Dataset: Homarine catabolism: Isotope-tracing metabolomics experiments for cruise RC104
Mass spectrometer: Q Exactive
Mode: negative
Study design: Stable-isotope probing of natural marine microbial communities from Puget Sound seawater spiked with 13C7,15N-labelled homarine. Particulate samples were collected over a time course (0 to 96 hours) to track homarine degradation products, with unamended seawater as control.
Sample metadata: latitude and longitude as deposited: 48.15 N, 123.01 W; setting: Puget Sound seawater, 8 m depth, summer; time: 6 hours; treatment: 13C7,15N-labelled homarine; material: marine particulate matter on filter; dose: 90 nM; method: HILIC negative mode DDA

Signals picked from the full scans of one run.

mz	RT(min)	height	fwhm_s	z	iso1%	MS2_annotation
85.9983	0.06	1.5e5	11	-	-
214.0811	0.35	1.6e5	36	-	-
61.9871	0.41	7.6e5	17	-	-
61.0005	0.86	1.4e5	40	-	-
61.9871	0.92	6.1e5	12	-	-
214.0809	0.99	1.4e5	30	-	-
162.9592	1.06	2.0e5	91	-	-
100.9844	1.12	2.2e5	223	-	-
228.9315	1.18	1.8e5	83	-	-
188.9387	1.18	1.6e5	105	-	-
61.9871	1.23	6.2e5	13	-	-
92.0242	1.29	1.2e5	17	-	-
61.0007	1.33	1.4e5	9	-	-
214.0810	1.33	1.3e5	9	-	-
61.9871	1.35	6.0e5	21	-	-
351.0448	1.35	1.1e5	20	-	-
301.0480	1.40	1.7e5	12	1	11
247.1701	1.47	1.5e5	18	1	21
237.0353	1.49	1.4e5	12	-	-
223.0195	1.55	4.2e5	12	1	9	C6H5F6O2-
199.1697	1.55	1.5e5	16	1	13
333.2072	1.55	1.2e5	23	1	19
171.1383	1.62	1.6e5	19	-	-
214.0810	1.62	1.5e5	8	-	-
449.2028	1.65	2.0e5	18	1	24	C20H33O11-
157.1225	1.69	3.2e5	19	1	9
145.0510	1.69	1.3e5	11	-	-
143.1068	1.80	2.8e5	22	-	-
319.1398	1.80	1.8e5	15	1	17	C14H23O8-
61.9871	1.83	1.7e6	7	-	-
214.0810	1.89	1.6e5	20	-	-
61.0006	1.91	1.5e5	18	-	-
61.9952	1.94	2.0e6	159	-	-
185.0271	1.98	2.2e5	23	-	-
129.0910	1.98	1.2e5	15	-	-
207.0117	2.01	1.0e6	23	1	10
214.0810	2.07	1.4e5	11	-	-
61.0008	2.14	1.2e5	9	-	-
115.0753	2.27	1.1e6	10	1	6
91.0208	2.27	9.3e5	19	-	-
149.0599	2.27	3.1e5	9	1	8
171.0113	2.27	1.8e5	14	1	10
207.1022	2.39	1.8e5	7	-	-
245.1029	2.39	1.7e5	6	-	-
208.1100	2.39	1.6e5	6	-	-
155.0705	2.39	1.2e5	6	-	-
233.1028	2.42	7.1e5	6	1	9
101.0596	2.42	2.3e5	9	-	-
199.0608	2.42	1.2e5	6	-	-
61.9871	2.44	2.7e6	6	-	-
90.9701	2.44	1.5e5	37	-	-
106.0399	2.46	1.9e6	36	-	-
107.0351	2.46	4.7e5	9	1	3
132.0557	2.46	2.4e5	31	-	-
145.0510	2.46	1.7e5	7	-	-
92.0242	2.46	1.5e5	28	-	-
120.0556	2.46	1.1e5	36	-	-
91.0289	2.57	2.3e5	50	-	-
61.9871	2.66	1.1e6	23	1	1
162.9592	2.68	1.3e5	182	-	-
214.0812	2.71	1.5e5	20	-	-
61.9954	2.75	1.6e6	8	-	-
61.0005	2.77	1.3e5	22	-	-
214.0810	2.81	1.4e5	10	-	-
214.0809	3.05	1.5e5	17	-	-
124.9903	3.16	2.2e5	31	-	-
214.0807	3.18	1.3e5	19	-	-
61.0007	3.18	1.2e5	20	-	-
61.9952	3.24	1.7e6	35	-	-
61.9871	3.24	1.1e6	13	1	1
106.0398	3.31	1.4e6	7	-	-
107.0351	3.31	3.0e5	7	1	5
61.0004	3.42	1.1e5	19	-	-
83.0238	3.44	4.5e5	12	-	-
92.0242	3.44	1.1e5	5	-	-
61.9871	3.49	1.1e6	7	-	-
214.0810	3.49	1.4e5	10	-	-
61.9953	3.51	1.5e6	10	-	-
61.0007	3.57	1.4e5	16	-	-
61.9871	3.64	1.1e6	8	-	-
133.9907	3.66	1.1e5	18	-	-
61.0006	3.73	1.3e5	23	-	-
214.0810	3.75	1.4e5	17	-	-
61.9871	3.91	1.2e6	8	-	-
87.0439	3.95	2.2e5	37	-	-
214.0810	3.99	1.4e5	7	-	-
61.0007	4.04	1.3e5	6	-	-
62.9961	4.13	1.6e6	100	-	-
61.9871	4.13	1.2e6	19	-	-
137.0346	4.13	4.9e5	24	1	6
214.0810	4.13	1.5e5	17	-	-
93.0446	4.15	1.7e5	24	1	6
110.9746	4.37	1.4e5	22	-	-
214.0807	4.41	1.5e5	11	-	-
61.0005	4.46	1.2e5	16	-	-
82.9529	4.48	1.9e5	29	-	-
214.0809	4.53	1.4e5	6	-	-
61.9871	4.55	1.3e6	17	-	-
214.0810	4.59	1.4e5	11	-	-
62.9961	4.63	1.6e6	38	-	-
87.0075	4.79	1.6e5	29	-	-
61.9871	4.90	1.3e6	24	-	-
61.9871	5.11	1.3e6	18	-	-
61.9954	5.13	1.5e6	5	-	-
134.0461	5.15	2.7e5	32	1	7
214.0811	5.15	1.4e5	24	-	-
214.0810	5.33	1.3e5	8	-	-
126.9039	5.44	3.6e5	14	-	-
107.0351	5.48	2.5e5	16	-	-
61.9871	5.52	6.9e6	7	-	-
83.0238	5.52	3.5e5	16	-	-
106.0398	5.55	1.4e6	16	1	4
109.0395	5.55	2.4e5	20	-	-
91.0289	5.55	1.7e5	19	1	11
82.0398	5.55	1.5e5	12	-	-
92.0242	5.55	1.3e5	10	-	-
132.0557	5.55	1.3e5	20	-	-
61.9951	5.63	2.0e6	85	-	-
243.8992	5.63	1.9e5	32	-	-
61.0005	5.63	1.6e5	19	-	-
61.9871	5.65	1.2e7	19	1	0
209.9486	5.65	8.6e5	26	1	13
146.9650	5.68	8.8e5	59	-	-
214.0809	5.68	1.4e5	19	-	-
62.9961	5.70	1.8e6	96	-	-
241.8987	5.74	2.0e5	35	-	-
61.9871	6.00	7.0e6	5	-	-
106.0399	6.00	1.3e6	6	1	5
83.0238	6.00	3.4e5	8	-	-
107.0351	6.00	3.0e5	6	-	-
109.0395	6.00	2.2e5	12	-	-
91.0289	6.00	1.8e5	6	-	-
132.0556	6.00	1.6e5	6	-	-
145.0510	6.00	1.2e5	5	-	-
61.0007	6.11	1.4e5	20	-	-
61.9871	6.13	6.2e6	25	-	-
214.0811	6.15	1.4e5	17	-	-
144.0599	6.17	1.2e5	24	-	-
83.0238	6.39	3.1e5	8	-	-
107.0351	6.39	2.6e5	7	-	-
91.0289	6.39	1.3e5	11	-	-
214.0805	6.44	1.3e5	7	1	16
61.0005	6.51	1.2e5	23	-	-
214.0811	6.62	1.4e5	15	-	-
62.9960	6.71	1.5e6	15	-	-
61.9952	6.73	1.7e6	4	-	-
164.0708	6.73	1.5e5	24	1	10	C9H11NO2 [M-H]-
61.0007	6.73	1.3e5	9	-	-
214.0810	6.78	1.3e5	12	-	-
94.9794	6.82	2.6e6	449	-	-
61.0006	6.95	1.4e5	12	-	-
89.0231	6.99	3.8e6	23	1	3
61.9871	6.99	2.1e6	44	-	-
62.9960	6.99	1.8e6	38	-	-
61.0008	7.02	1.2e5	5	-	-
214.0809	7.13	1.3e5	8	-	-
61.9953	7.17	1.6e6	5	-	-
61.0007	7.17	1.3e5	5	-	-
107.0351	7.19	3.8e5	8	-	-
132.0556	7.19	2.6e5	8	1	6
145.0509	7.21	1.4e5	6	-	-
61.9953	7.25	1.6e6	5	-	-
214.0808	7.34	1.4e5	12	-	-
283.1299	7.36	1.9e5	26	1	17
61.9871	7.47	2.0e6	5	-	-
61.9871	7.56	2.0e6	18	-	-
130.0862	7.63	1.4e5	41	-	-
214.0810	7.69	1.4e5	37	-	-
116.0705	7.89	1.4e5	14	-	-
178.0713	7.89	1.2e5	16	1	9
107.0351	7.99	4.7e5	14	-	-
145.0510	7.99	1.8e5	14	-	-
120.0556	7.99	1.3e5	20	-	-
61.0005	8.04	1.3e5	21	-	-
124.9903	8.13	1.2e6	22	1	2
61.0006	8.18	1.4e5	15	-	-
61.9871	8.22	2.5e6	73	-	-
128.0342	8.22	1.7e6	25	1	5
61.0009	8.24	1.1e5	5	-	-
83.0238	8.31	3.6e5	46	-	-
76.9688	8.33	1.3e5	457	-	-
214.0810	8.35	1.3e5	11	-	-
109.0395	8.42	4.3e5	50	1	6
136.0393	8.42	1.6e5	16	1	6
92.0241	8.42	1.4e5	17	-	-
82.0285	8.42	1.2e5	50	-	-
214.0808	8.46	1.2e5	7	-	-
132.8668	8.51	1.2e5	77	-	-
214.0804	8.53	1.4e5	8	-	-
61.0007	8.64	1.3e5	9	-	-
214.0799	8.73	1.4e5	33	-	-
61.0004	8.73	1.2e5	15	-	-
150.0412	8.86	3.3e5	16	1	5
220.7662	8.98	1.9e5	8	-	-
163.8956	8.98	1.6e5	10	-	-
165.8936	8.98	1.4e5	10	-	-
222.7644	9.00	4.8e5	53	-	-
224.7624	9.02	3.4e5	53	-	-
132.0556	9.12	3.5e5	14	-	-
301.6831	9.12	2.1e5	45	-	-
